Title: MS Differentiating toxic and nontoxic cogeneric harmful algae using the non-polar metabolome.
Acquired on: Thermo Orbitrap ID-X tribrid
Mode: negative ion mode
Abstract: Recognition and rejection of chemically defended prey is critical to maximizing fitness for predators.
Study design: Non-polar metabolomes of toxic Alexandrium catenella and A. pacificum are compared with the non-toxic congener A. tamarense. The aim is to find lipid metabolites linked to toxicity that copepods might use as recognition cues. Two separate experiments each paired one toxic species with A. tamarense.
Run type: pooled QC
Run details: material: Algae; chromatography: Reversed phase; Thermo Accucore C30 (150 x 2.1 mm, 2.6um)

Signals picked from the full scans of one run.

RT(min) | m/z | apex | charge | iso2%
4.09 | 793.514 | 6.3e7 | 1 | 11
4.09 | 1588.037 | 9.0e5 | 1 | 52
4.10 | 549.527 | 1.7e6 | 1 | -
4.10 | 579.535 | 1.7e6 | 1 | 9
4.10 | 861.502 | 8.7e5 | 1 | 15
4.10 | 955.508 | 8.2e5 | 1 | 21
4.11 | 682.508 | 2.6e6 | 1 | 8
4.11 | 701.500 | 8.4e5 | 1 | 11
4.11 | 527.412 | 7.3e5 | 1 | -
4.12 | 632.489 | 3.4e6 | 1 | 9
4.12 | 731.489 | 2.6e6 | 1 | -
4.13 | 775.496 | 2.7e6 | 1 | 15
4.13 | 774.500 | 6.8e5 | - | -
4.15 | 819.530 | 5.9e6 | 1 | 26
4.15 | 564.463 | 1.2e6 | 1 | 8
4.16 | 822.537 | 1.4e7 | 1 | 14
4.17 | 711.516 | 1.8e6 | 1 | 9
4.19 | 788.524 | 8.6e5 | 1 | 15
4.21 | 932.647 | 7.8e5 | 1 | 19
4.22 | 802.605 | 3.6e6 | 1 | 10
4.22 | 810.574 | 3.2e6 | 1 | 14
4.22 | 469.438 | 7.6e5 | 1 | -
4.22 | 745.503 | 2.2e6 | 1 | 9
4.23 | 688.477 | 7.5e5 | 1 | 10
4.24 | 620.489 | 4.5e6 | 1 | 7
4.24 | 690.531 | 1.2e6 | 1 | 13
4.24 | 701.480 | 7.0e5 | 1 | 14
4.25 | 549.526 | 1.7e6 | 1 | -
4.26 | 675.465 | 1.2e6 | 1 | 11
4.27 | 797.542 | 1.7e7 | 1 | 12
4.27 | 707.489 | 3.3e6 | 1 | 10
4.27 | 865.530 | 1.8e6 | 1 | 12
4.27 | 750.500 | 1.1e6 | - | -
4.28 | 751.496 | 5.3e6 | 1 | 13
4.28 | 158.975 | 8.8e5 | - | -
4.28 | 589.450 | 8.6e5 | 1 | -
4.28 | 593.551 | 7.8e5 | 1 | 9
4.29 | 646.505 | 2.6e6 | 1 | 10
4.29 | 552.465 | 8.0e5 | 1 | -
4.30 | 854.564 | 2.6e6 | 1 | 12
4.30 | 997.647 | 1.5e6 | 1 | 23
4.30 | 688.492 | 1.1e6 | 1 | -
4.33 | 670.508 | 3.6e7 | 1 | 9
4.33 | 649.552 | 8.6e5 | 1 | -
4.34 | 738.496 | 8.3e5 | 1 | 12
4.36 | 1085.257 | 1.6e6 | 1 | 67
4.37 | 801.512 | 7.8e6 | 1 | 14
4.37 | 933.539 | 7.0e5 | 1 | 22
4.38 | 757.505 | 1.8e7 | 1 | 14
4.38 | 1470.013 | 2.6e6 | 1 | 51
4.38 | 800.516 | 2.0e6 | - | -
4.38 | 871.482 | 1.0e6 | 1 | 18
4.38 | 747.476 | 1.0e6 | - | -
4.40 | 696.524 | 4.2e6 | 1 | 8
4.40 | 553.494 | 8.2e5 | 1 | -
4.42 | 588.499 | 9.2e6 | 1 | 8
4.42 | 702.492 | 6.1e6 | 1 | 10
4.42 | 651.464 | 2.7e6 | 1 | 8
4.42 | 650.468 | 8.3e5 | 1 | -
4.43 | 634.505 | 9.1e7 | 1 | 9
4.43 | 1224.013 | 1.3e6 | 1 | 31
4.45 | 847.558 | 3.5e6 | - | -
4.46 | 748.482 | 4.3e6 | 1 | -
4.46 | 985.519 | 9.1e5 | 1 | 24
4.47 | 848.561 | 2.0e6 | - | -
4.48 | 624.476 | 2.5e7 | 1 | 31
4.48 | 1363.042 | 2.4e6 | 1 | 42
4.48 | 873.459 | 8.3e5 | 1 | -
4.49 | 773.534 | 2.5e7 | 1 | 11
4.49 | 747.518 | 4.7e6 | 1 | 11
4.49 | 651.495 | 4.1e6 | 1 | 7
4.50 | 873.574 | 1.3e6 | 1 | 16
4.51 | 647.444 | 8.8e5 | 1 | 27
4.53 | 566.478 | 2.9e6 | 1 | 6
4.54 | 872.626 | 8.8e6 | 1 | 18
4.54 | 657.473 | 2.0e6 | 1 | 11
4.54 | 223.028 | 1.0e6 | 1 | 13
4.55 | 772.594 | 6.9e6 | 1 | 12
4.55 | 701.480 | 3.9e6 | 1 | 11
4.55 | 747.527 | 1.6e6 | 1 | 12
4.56 | 1099.273 | 3.5e7 | 1 | 100
4.56 | 165.041 | 1.4e6 | - | -
4.56 | 313.079 | 1.2e6 | 1 | 12
4.56 | 700.484 | 9.3e5 | - | -
4.57 | 239.060 | 2.8e6 | 1 | 10
4.60 | 773.542 | 1.8e7 | 1 | 11
4.60 | 841.530 | 1.4e6 | 1 | 12
4.60 | 693.506 | 7.7e5 | 1 | 9
4.61 | 622.505 | 1.6e6 | 1 | 7
4.61 | 763.514 | 7.1e5 | 1 | 30
4.62 | 1110.645 | 3.3e6 | 1 | 25
4.65 | 833.579 | 9.7e5 | 1 | 15
4.66 | 844.595 | 2.1e6 | 1 | -
4.68 | 666.531 | 1.2e6 | 1 | 9
4.70 | 648.520 | 5.8e7 | 1 | 9
4.70 | 638.492 | 7.2e6 | 1 | 31
4.70 | 762.498 | 6.1e6 | 1 | 12
4.70 | 716.508 | 5.5e6 | 1 | 10
4.70 | 602.515 | 4.8e6 | 1 | 8
4.70 | 1052.639 | 4.6e6 | 1 | 24
4.70 | 1252.044 | 1.6e6 | 1 | 37
4.70 | 665.511 | 1.5e6 | 1 | 12
4.73 | 601.449 | 2.4e6 | 1 | 6
4.73 | 600.453 | 6.9e5 | 1 | -
4.76 | 761.534 | 2.2e6 | 1 | 12
4.77 | 611.446 | 9.8e5 | 1 | -
4.77 | 487.441 | 9.8e5 | 1 | 32
4.78 | 497.470 | 3.0e7 | 1 | 5
4.78 | 949.940 | 5.2e6 | 1 | 20
4.79 | 799.558 | 2.2e6 | 1 | 11
4.80 | 787.549 | 5.8e6 | 1 | 10
4.80 | 677.480 | 2.6e6 | 1 | 8
4.80 | 753.512 | 1.7e6 | 1 | 11
4.80 | 1007.612 | 1.1e6 | 1 | 25
4.80 | 1010.694 | 8.6e5 | 1 | 26
4.82 | 523.485 | 5.0e6 | 1 | 5
4.84 | 703.496 | 1.4e6 | 1 | 11
4.84 | 821.545 | 8.0e5 | 1 | 15
4.85 | 591.572 | 1.1e6 | 1 | 9
4.85 | 621.582 | 7.6e5 | 1 | 7
4.88 | 835.594 | 2.7e6 | 1 | 14
4.91 | 1159.276 | 1.3e6 | 1 | 87
4.95 | 776.545 | 7.6e5 | 1 | 14
4.96 | 761.534 | 9.2e5 | 1 | 11
4.97 | 653.480 | 1.3e6 | 1 | 10
4.97 | 158.975 | 1.3e6 | 1 | -
4.97 | 813.574 | 7.4e5 | 1 | 17
4.99 | 787.550 | 5.0e6 | 1 | 11
4.99 | 802.560 | 4.3e6 | 1 | 12
5.00 | 523.486 | 1.1e6 | 1 | 5
5.03 | 753.512 | 7.1e5 | 1 | 10
5.06 | 591.572 | 7.2e5 | 1 | 8
5.06 | 617.482 | 7.2e5 | 1 | 9
5.07 | 703.496 | 2.7e6 | 1 | 10
5.07 | 702.500 | 6.8e5 | - | -
5.11 | 649.454 | 8.0e5 | - | -
5.12 | 1173.291 | 2.3e7 | 1 | 105
5.12 | 239.060 | 1.9e6 | 1 | 13
5.12 | 313.079 | 9.7e5 | 1 | 13
5.13 | 223.029 | 7.2e5 | - | -
5.14 | 1241.279 | 1.2e6 | 1 | 84
5.19 | 1012.710 | 1.7e6 | 1 | 27
5.19 | 691.563 | 8.1e5 | 1 | 10
5.22 | 717.579 | 8.3e6 | 1 | 12
5.25 | 950.673 | 1.1e7 | 1 | 17
5.25 | 581.526 | 7.5e6 | 1 | 7
5.25 | 679.496 | 6.4e6 | 1 | 8
5.25 | 678.500 | 1.6e6 | - | -
5.25 | 775.550 | 1.3e6 | 1 | 12
5.25 | 1035.643 | 8.8e5 | 1 | 30
5.25 | 635.489 | 7.6e5 | 1 | -
5.27 | 668.547 | 4.9e6 | 1 | 9
5.29 | 953.528 | 1.0e8 | 1 | 32
5.29 | 956.530 | 6.8e6 | 1 | 8
5.29 | 790.561 | 1.8e6 | 1 | 16
5.29 | 1544.022 | 1.0e6 | 1 | 69
5.29 | 826.569 | 6.9e5 | 1 | 17
5.31 | 1862.061 | 7.0e6 | 1 | -
5.32 | 1021.517 | 2.6e6 | 1 | 18
5.32 | 1067.507 | 1.3e6 | 1 | 29
5.34 | 816.576 | 6.8e6 | 1 | 12
5.37 | 1594.036 | 1.9e6 | 1 | 69
5.38 | 608.526 | 4.1e6 | 1 | 8
5.38 | 717.579 | 9.7e5 | 1 | 12
5.39 | 570.510 | 2.0e6 | 1 | -
5.39 | 900.657 | 7.5e5 | 1 | 19
5.40 | 729.512 | 7.9e6 | 1 | 11
5.40 | 685.505 | 3.4e6 | 1 | 10
5.40 | 728.515 | 1.9e6 | - | -
5.40 | 797.499 | 8.7e5 | 1 | 15
5.40 | 626.536 | 7.7e5 | 1 | -
5.42 | 1610.031 | 2.5e6 | 1 | 70
5.42 | 675.476 | 8.0e5 | 1 | 31
5.42 | 1037.511 | 7.2e5 | 1 | 21
5.42 | 969.522 | 6.8e7 | 1 | 27
5.42 | 158.975 | 1.5e6 | 1 | -
5.42 | 1895.051 | 7.9e5 | 1 | 65
5.42 | 827.589 | 7.1e5 | 1 | -
5.44 | 801.574 | 6.9e6 | 1 | 11
5.44 | 1291.884 | 3.8e6 | 1 | 43
5.45 | 983.539 | 2.0e6 | 1 | 23
5.45 | 1636.047 | 9.9e5 | 1 | 76
5.46 | 967.545 | 8.6e6 | 1 | 17
5.46 | 711.521 | 2.2e6 | 1 | 11
5.46 | 701.492 | 7.4e5 | 1 | 25
5.49 | 755.528 | 4.3e6 | 1 | 12
5.49 | 951.513 | 2.2e6 | 1 | -
5.49 | 1233.295 | 1.7e6 | 1 | 86
5.49 | 754.531 | 1.0e6 | - | -
5.50 | 837.568 | 1.5e6 | 1 | 18
5.52 | 881.575 | 6.9e5 | 1 | 16
5.54 | 790.560 | 9.0e5 | 1 | 14
5.57 | 816.576 | 6.5e6 | 1 | 11
5.58 | 731.594 | 1.7e6 | 1 | 11
5.58 | 801.565 | 7.5e5 | - | -
5.59 | 967.544 | 4.6e6 | 1 | 18
5.60 | 953.529 | 8.3e5 | 1 | 25
5.61 | 629.480 | 4.1e6 | 1 | 7
5.61 | 628.484 | 9.2e5 | 1 | -
5.66 | 952.688 | 2.3e7 | 1 | 22
5.66 | 525.501 | 1.0e7 | 1 | 6
5.66 | 682.563 | 2.0e6 | 1 | 12
5.66 | 1020.676 | 1.2e6 | 1 | 25
5.66 | 654.500 | 9.1e5 | - | -
5.66 | 655.496 | 3.8e6 | 1 | 8
5.69 | 551.517 | 9.0e5 | 1 | 9
5.69 | 830.592 | 6.9e5 | 1 | 12
5.70 | 1247.310 | 2.5e7 | 1 | -
5.70 | 313.079 | 1.6e6 | 1 | 14
5.70 | 239.060 | 1.3e6 | 1 | 11
5.70 | 223.029 | 8.2e5 | - | -
5.70 | 165.041 | 6.9e5 | - | -
5.72 | 893.508 | 2.0e6 | 1 | 16
5.72 | 1315.298 | 9.0e5 | 1 | 105
5.72 | 1464.042 | 7.9e5 | 1 | 70
5.77 | 1922.081 | 6.3e6 | 1 | -
5.77 | 973.512 | 7.2e5 | 1 | 26
5.78 | 983.539 | 5.7e7 | 1 | 26
5.78 | 986.540 | 3.9e6 | 1 | 11
5.78 | 1051.527 | 5.3e6 | 1 | 25
5.78 | 1097.518 | 2.8e6 | 1 | 31
5.82 | 610.541 | 2.6e6 | 1 | 7
5.82 | 731.594 | 9.9e5 | 1 | 12
5.82 | 724.519 | 7.3e5 | 1 | 9
5.86 | 749.499 | 8.2e5 | 1 | 12
5.88 | 681.512 | 2.4e6 | 1 | 9
5.89 | 1018.530 | 2.2e6 | 1 | 22
5.90 | 158.975 | 1.4e6 | 1 | 4
5.96 | 909.503 | 1.6e6 | 1 | 16
6.04 | 995.576 | 2.3e6 | 1 | 23
6.05 | 1307.314 | 1.2e6 | 1 | 106
6.14 | 612.557 | 2.1e7 | 1 | 9
6.14 | 680.544 | 3.8e6 | 1 | 8
6.14 | 602.528 | 1.2e6 | 1 | 32
6.15 | 726.535 | 3.0e6 | 1 | 10
6.15 | 1579.131 | 1.0e6 | 1 | 68
6.16 | 830.592 | 1.2e6 | 1 | 15
6.18 | 609.557 | 4.5e6 | 1 | 7
6.19 | 1011.570 | 7.1e7 | 1 | 30
6.19 | 1079.559 | 4.6e6 | 1 | 27
6.19 | 1978.143 | 4.1e6 | 1 | -
6.20 | 1125.549 | 2.2e6 | 1 | 33
6.24 | 1436.308 | 1.1e6 | 1 | 76
6.24 | 1435.307 | 7.1e5 | - | -
6.26 | 1321.329 | 1.3e7 | 1 | -
6.26 | 1047.682 | 9.4e5 | 1 | 25
6.26 | 1389.317 | 7.1e5 | 1 | -
6.26 | 313.079 | 7.0e5 | 1 | 11
6.28 | 928.689 | 2.8e6 | 1 | 18
6.32 | 987.490 | 1.7e7 | 1 | 36
6.32 | 1003.485 | 1.9e6 | 1 | 35
6.32 | 1055.478 | 1.6e6 | 1 | 40
6.35 | 757.543 | 9.5e5 | 1 | 13
6.38 | 745.610 | 7.7e5 | 1 | 12
6.40 | 1079.558 | 1.6e6 | 1 | 26
6.41 | 1978.143 | 1.3e6 | 1 | -
6.43 | 1073.698 | 2.1e6 | 1 | 19
6.45 | 1011.570 | 4.8e7 | 1 | 30
6.45 | 158.975 | 7.7e5 | - | -
6.46 | 657.512 | 3.8e6 | 1 | 8
6.46 | 1075.713 | 1.4e6 | 1 | 27
6.46 | 656.515 | 1.1e6 | - | -
6.47 | 1381.333 | 2.1e6 | 1 | -
6.48 | 1047.715 | 7.1e5 | 1 | 25
6.49 | 1001.506 | 8.4e5 | 1 | 43
6.49 | 639.520 | 8.1e5 | 1 | 9
6.50 | 553.531 | 1.1e7 | 1 | 7
6.50 | 683.527 | 7.2e6 | 1 | 9
6.50 | 682.531 | 1.8e6 | - | -
6.51 | 775.646 | 1.2e6 | 1 | 12
6.51 | 875.677 | 7.0e5 | 1 | 16
6.51 | 579.547 | 1.9e6 | 1 | 8
6.51 | 709.543 | 6.9e5 | 1 | -
6.52 | 1016.741 | 4.4e6 | 1 | 24
6.52 | 917.631 | 1.9e6 | 1 | 27
6.54 | 239.060 | 1.7e6 | 1 | 9
6.54 | 313.079 | 1.0e6 | 1 | 15
6.54 | 165.041 | 9.8e5 | - | -
6.54 | 1281.832 | 6.9e5 | 1 | 36
6.55 | 1395.348 | 2.9e7 | 1 | -
6.55 | 223.029 | 1.3e6 | - | -
6.56 | 1336.766 | 1.5e6 | 1 | 30
6.57 | 1097.731 | 2.7e6 | 1 | 28
6.57 | 1017.501 | 9.8e5 | 1 | 41
6.59 | 954.704 | 4.6e6 | 1 | 20
6.63 | 1175.745 | 1.9e6 | 1 | 30
6.65 | 1350.782 | 2.6e6 | 1 | 35
6.65 | 1455.352 | 1.6e6 | 1 | -
6.67 | 1075.713 | 3.6e7 | 1 | 23
6.67 | 1143.701 | 9.0e5 | 1 | 21
6.67 | 1256.809 | 7.2e5 | 1 | 34
6.69 | 1469.367 | 2.2e7 | 1 | -
6.69 | 239.060 | 1.6e6 | - | -
6.69 | 1101.729 | 1.2e6 | 1 | 25
6.69 | 223.029 | 1.2e6 | - | -
6.70 | 975.682 | 7.3e5 | 1 | 19
6.73 | 1270.825 | 9.6e5 | 1 | 29
6.74 | 956.720 | 3.9e7 | 1 | 23
6.74 | 637.589 | 4.9e6 | 1 | 8
6.74 | 1024.708 | 1.2e6 | 1 | 27
6.74 | 1868.444 | 8.8e5 | 1 | 73
6.75 | 1099.747 | 9.9e5 | 1 | 24
6.75 | 1529.372 | 1.6e6 | 1 | -
6.76 | 901.549 | 7.9e5 | 1 | 19
6.77 | 1075.747 | 2.3e6 | 1 | 29
6.78 | 313.079 | 1.1e6 | - | -
6.79 | 1543.386 | 2.0e7 | 1 | -
6.82 | 1125.762 | 1.5e7 | 1 | 28
6.83 | 1151.778 | 1.4e6 | 1 | 35
6.83 | 803.677 | 8.0e5 | 1 | 13
6.84 | 1025.731 | 3.3e6 | 1 | 20
6.84 | 1604.391 | 2.3e6 | 1 | 92
6.84 | 685.543 | 1.5e6 | 1 | 8
6.84 | 1603.390 | 1.5e6 | - | -
6.85 | 581.562 | 1.1e6 | 1 | -
6.86 | 1051.746 | 1.4e6 | 1 | 21
6.87 | 1617.405 | 1.8e7 | 1 | -
6.87 | 1103.745 | 9.7e6 | 1 | 22
6.87 | 223.029 | 1.1e6 | 1 | -
6.87 | 165.041 | 7.5e5 | - | -
6.87 | 1129.761 | 7.5e5 | 1 | 29
6.89 | 1003.713 | 2.6e6 | 1 | 16
6.90 | 1677.410 | 1.0e6 | 1 | -
6.94 | 1692.426 | 1.6e7 | 1 | -
6.94 | 1691.425 | 9.2e6 | - | -
6.95 | 1236.874 | 9.4e5 | 1 | 29
6.98 | 884.720 | 9.9e5 | 1 | 19
7.01 | 1765.443 | 6.0e6 | 1 | -
7.01 | 1066.807 | 1.0e6 | 1 | 24
7.03 | 1053.762 | 5.6e6 | 1 | 24
7.05 | 1079.778 | 4.2e6 | 1 | 26
7.07 | 1205.825 | 2.2e6 | 1 | 31
7.08 | 1839.462 | 4.1e6 | 1 | -
7.08 | 1054.807 | 8.1e5 | 1 | 26
7.09 | 1080.822 | 1.4e6 | 1 | -
7.09 | 1031.745 | 1.1e6 | 1 | 24
7.09 | 831.636 | 7.5e5 | 1 | 17
7.15 | 1913.480 | 3.6e6 | 1 | -
7.15 | 1094.838 | 1.3e6 | 1 | 26
7.23 | 1987.499 | 1.9e6 | 1 | -
7.29 | 1094.838 | 7.3e5 | 1 | 25
7.33 | 1383.928 | 8.1e5 | 1 | 45
7.46 | 1547.998 | 2.2e6 | 1 | 53
7.49 | 1385.943 | 5.9e6 | 1 | 44
7.71 | 1413.975 | 1.8e6 | 1 | 42
8.29 | 299.099 | 8.0e5 | - | -
8.54 | 248.961 | 8.6e5 | - | -
11.74 | 588.897 | 1.5e6 | 1 | 5
11.74 | 520.911 | 1.5e6 | 1 | 3
11.74 | 792.860 | 1.2e6 | 1 | 4
11.74 | 928.835 | 7.2e5 | 1 | -
11.75 | 656.885 | 1.5e6 | - | -
11.75 | 724.872 | 1.4e6 | 1 | 4
11.75 | 860.848 | 8.1e5 | 1 | 5
11.76 | 384.935 | 1.1e6 | 1 | -
11.76 | 316.948 | 1.0e6 | 1 | -
11.76 | 248.961 | 9.1e5 | 1 | -
11.77 | 452.923 | 1.4e6 | 1 | -
11.85 | 158.975 | 7.7e5 | - | -
